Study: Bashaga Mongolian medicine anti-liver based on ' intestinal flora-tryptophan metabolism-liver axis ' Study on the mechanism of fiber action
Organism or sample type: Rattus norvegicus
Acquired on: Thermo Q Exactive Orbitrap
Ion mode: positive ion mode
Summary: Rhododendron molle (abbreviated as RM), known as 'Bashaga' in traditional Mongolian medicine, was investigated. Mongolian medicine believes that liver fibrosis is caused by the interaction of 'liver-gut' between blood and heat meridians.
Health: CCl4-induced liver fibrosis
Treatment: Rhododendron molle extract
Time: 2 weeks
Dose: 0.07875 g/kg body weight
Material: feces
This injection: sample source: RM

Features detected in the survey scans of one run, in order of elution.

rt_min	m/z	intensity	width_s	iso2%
12.74	383.3307	9.3e5	15	-
12.74	413.3777	7.6e5	21	-
12.74	439.3182	5.4e5	17	-
12.74	591.3865	3.1e5	17	-
12.74	430.3218	2.4e5	26	-
12.74	274.2375	2.2e5	28	-
12.78	423.3234	7.6e5	11	-
12.78	295.2631	7.5e5	8	-
12.78	735.4646	6.6e5	13	-
12.78	201.2360	5.9e5	17	-
12.78	671.4855	5.8e5	28	-
12.78	788.6090	5.3e5	11	-
12.78	263.2370	5.2e5	6	-
12.78	585.4246	4.9e5	6	-
12.78	387.1989	4.7e5	19	-
12.78	175.1483	3.7e5	9	-
12.78	666.5302	3.2e5	21	-
12.78	760.2003	2.9e5	11	-
12.78	135.1169	2.8e5	30	-
12.78	477.3560	2.5e5	51	-
12.78	549.4874	2.1e5	19	-
12.78	573.3169	1.9e5	17	-
12.81	425.3396	8.9e5	6	-
12.81	359.1676	2.5e5	28	-
12.85	403.3572	7.0e5	9	-
